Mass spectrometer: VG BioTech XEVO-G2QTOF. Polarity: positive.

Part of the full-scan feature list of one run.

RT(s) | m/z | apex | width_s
44 | 868.839 | 4.5e2 | 1
44 | 106.004 | 4.3e2 | 3
44 | 74.033 | 4.0e2 | 1
44 | 469.926 | 3.0e2 | 1
44 | 452.905 | 6.9e2 | 2
44 | 287.960 | 6.9e2 | 2
44 | 582.898 | 6.8e2 | 2
44 | 185.961 | 6.0e2 | 3
44 | 644.881 | 4.1e2 | 2
44 | 355.937 | 3.8e2 | 3
44 | 726.867 | 3.7e2 | 1
44 | 698.874 | 3.2e2 | 1
45 | 583.895 | 5.3e2 | 3
45 | 113.009 | 4.6e2 | 2
45 | 186.957 | 4.4e2 | 1
45 | 315.958 | 3.8e2 | 1
45 | 585.894 | 6.1e2 | 2
45 | 499.914 | 3.7e2 | 3
45 | 265.928 | 3.4e2 | 1
45 | 497.910 | 6.2e2 | 2
45 | 240.954 | 5.2e2 | 3
45 | 107.001 | 5.2e2 | 4
45 | 385.872 | 3.4e2 | 1
45 | 584.897 | 7.7e2 | 1
45 | 753.863 | 3.8e2 | 1
45 | 94.545 | 3.4e2 | 3
45 | 337.970 | 3.1e2 | 3
45 | 755.862 | 3.0e2 | 2
45 | 354.934 | 7.7e2 | 3
45 | 265.015 | 7.5e2 | 2
45 | 527.903 | 7.0e2 | 2
45 | 204.968 | 7.0e2 | 1
45 | 386.915 | 5.5e2 | 1
45 | 298.943 | 4.7e2 | 2
45 | 387.923 | 3.6e2 | 2
45 | 414.880 | 3.2e2 | 1
45 | 471.914 | 2.9e2 | 1
45 | 314.957 | 7.5e2 | 1
45 | 452.896 | 5.6e2 | 2
45 | 297.945 | 5.6e2 | 3
45 | 87.994 | 7.6e2 | 3
45 | 227.986 | 6.2e2 | 3
45 | 610.889 | 6.0e2 | 2
45 | 228.969 | 5.8e2 | 1
45 | 316.954 | 4.8e2 | 2
45 | 468.915 | 4.4e2 | 2
45 | 68.976 | 4.2e2 | 1
45 | 754.854 | 3.0e2 | 1
45 | 423.949 | 3.1e2 | 1
45 | 411.933 | 5.7e2 | 1
45 | 231.927 | 3.6e2 | 3
46 | 469.914 | 3.9e2 | 3
46 | 242.994 | 2.9e2 | 1
46 | 386.926 | 6.9e2 | 1
46 | 204.966 | 4.7e2 | 1
46 | 263.934 | 4.0e2 | 2
46 | 140.959 | 3.5e2 | 1
46 | 158.011 | 4.8e2 | 3
46 | 316.949 | 3.5e2 | 2
46 | 254.942 | 3.3e2 | 2
46 | 610.895 | 5.2e2 | 1
46 | 125.986 | 5.0e2 | 2
46 | 642.906 | 4.6e2 | 1
46 | 149.952 | 4.0e2 | 3
46 | 198.940 | 6.4e2 | 2
46 | 525.907 | 5.1e2 | 1
46 | 496.916 | 5.1e2 | 1
46 | 643.885 | 5.0e2 | 1
46 | 868.831 | 3.4e2 | 1
46 | 386.933 | 3.9e2 | 1
46 | 450.894 | 4.8e2 | 1
46 | 496.899 | 4.1e2 | 1
46 | 315.954 | 3.2e2 | 1
46 | 354.931 | 5.9e2 | 1
46 | 288.955 | 5.2e2 | 1
47 | 241.997 | 6.0e2 | 1
47 | 227.984 | 4.4e2 | 1
47 | 604.780 | 3.6e2 | 1
47 | 336.843 | 4.6e2 | 1
47 | 502.835 | 3.9e2 | 1
47 | 436.844 | 3.5e2 | 0
47 | 388.854 | 4.0e2 | 1
48 | 406.820 | 6.7e2 | 1
48 | 656.719 | 4.8e2 | 1
48 | 556.773 | 4.5e2 | 1
48 | 740.682 | 4.1e2 | 1
48 | 574.751 | 3.9e2 | 2
48 | 492.784 | 3.5e2 | 1
48 | 572.757 | 8.0e2 | 1
48 | 656.706 | 5.8e2 | 1
48 | 658.714 | 5.5e2 | 1
48 | 572.740 | 4.4e2 | 2
48 | 546.739 | 3.2e2 | 1
48 | 892.616 | 3.2e2 | 1
48 | 612.721 | 4.6e2 | 1
48 | 946.554 | 4.3e2 | 1
48 | 360.837 | 3.6e2 | 1
48 | 794.625 | 3.3e2 | 1
48 | 1032.531 | 3.0e2 | 1
48 | 794.596 | 3.1e2 | 1
49 | 459.772 | 4.6e2 | 1
49 | 712.667 | 4.0e2 | 1
49 | 962.567 | 2.9e2 | 1
49 | 543.723 | 4.4e2 | 1
49 | 962.522 | 4.4e2 | 1
49 | 1074.513 | 3.4e2 | 1
49 | 510.788 | 5.2e2 | 1
49 | 426.824 | 4.5e2 | 1
49 | 1114.474 | 4.2e2 | 2
49 | 610.736 | 3.4e2 | 1
49 | 694.685 | 7.6e2 | 2
49 | 864.600 | 6.2e2 | 2
49 | 712.642 | 5.0e2 | 0
49 | 1039.516 | 4.5e2 | 1
49 | 210.885 | 4.1e2 | 1
49 | 963.561 | 3.4e2 | 1
49 | 946.565 | 6.5e2 | 1
49 | 543.742 | 6.2e2 | 1
49 | 778.637 | 5.8e2 | 1
49 | 696.679 | 4.7e2 | 2
49 | 1116.490 | 4.2e2 | 1
49 | 459.764 | 3.6e2 | 2
49 | 1039.502 | 3.6e2 | 1
49 | 962.546 | 6.6e2 | 1
49 | 862.600 | 5.7e2 | 2
49 | 612.711 | 5.4e2 | 1
49 | 1030.539 | 4.2e2 | 2
49 | 864.612 | 4.2e2 | 1
49 | 997.543 | 4.1e2 | 1
49 | 1082.475 | 4.0e2 | 1
49 | 1208.428 | 3.2e2 | 1
49 | 543.733 | 7.6e2 | 1
49 | 780.635 | 5.0e2 | 1
49 | 955.558 | 4.7e2 | 1
49 | 862.612 | 4.5e2 | 2
49 | 1124.469 | 3.6e2 | 1
49 | 1167.452 | 3.2e2 | 0
49 | 1214.424 | 3.1e2 | 1
49 | 1034.517 | 2.9e2 | 1
49 | 989.553 | 2.9e2 | 1
49 | 376.807 | 6.9e2 | 2
49 | 780.654 | 5.1e2 | 1
49 | 956.547 | 4.7e2 | 1
49 | 1046.511 | 4.3e2 | 2
49 | 1048.480 | 4.2e2 | 0
49 | 1284.408 | 3.9e2 | 1
49 | 1165.456 | 2.9e2 | 1
49 | 964.535 | 7.3e2 | 1
49 | 948.573 | 7.3e2 | 1
49 | 210.880 | 5.7e2 | 3
49 | 796.622 | 5.5e2 | 1
49 | 1048.522 | 5.5e2 | 1
49 | 1116.477 | 3.4e2 | 1
49 | 1083.499 | 2.9e2 | 1
50 | 962.530 | 5.8e2 | 1
50 | 796.610 | 5.6e2 | 1
50 | 360.834 | 4.1e2 | 1
50 | 1132.441 | 3.5e2 | 2
50 | 880.552 | 3.2e2 | 1
50 | 963.527 | 2.9e2 | 1
50 | 1046.482 | 4.3e2 | 2
50 | 212.844 | 5.9e2 | 1
50 | 555.780 | 3.1e2 | 1
50 | 628.702 | 5.6e2 | 2
50 | 303.897 | 5.0e2 | 1
50 | 612.725 | 4.7e2 | 1
50 | 207.892 | 7.1e2 | 1
50 | 601.772 | 3.6e2 | 1
50 | 196.852 | 3.4e2 | 1
50 | 573.757 | 6.5e2 | 1
50 | 349.886 | 6.5e2 | 1
50 | 616.675 | 5.9e2 | 1
50 | 518.725 | 3.7e2 | 1
50 | 618.668 | 3.6e2 | 1
50 | 432.770 | 3.5e2 | 1
50 | 403.839 | 3.4e2 | 1
50 | 489.794 | 7.9e2 | 1
50 | 349.879 | 5.8e2 | 1
50 | 237.912 | 5.6e2 | 1
50 | 536.697 | 5.3e2 | 1
50 | 522.665 | 3.8e2 | 1
50 | 380.774 | 4.7e2 | 0
50 | 516.731 | 3.3e2 | 1
50 | 536.711 | 2.9e2 | 1
51 | 331.871 | 7.6e2 | 1
51 | 561.734 | 4.4e2 | 1
51 | 563.727 | 4.3e2 | 1
51 | 198.857 | 4.0e2 | 1
51 | 477.769 | 3.9e2 | 1
51 | 309.845 | 6.3e2 | 1
51 | 524.678 | 5.9e2 | 1
51 | 284.820 | 3.3e2 | 1
51 | 339.853 | 3.1e2 | 1
51 | 196.876 | 3.0e2 | 1
51 | 264.846 | 6.2e2 | 1
51 | 270.791 | 4.4e2 | 1
51 | 196.861 | 4.5e2 | 1
51 | 296.923 | 3.2e2 | 1
51 | 249.909 | 3.7e2 | 1
51 | 336.951 | 7.5e2 | 2
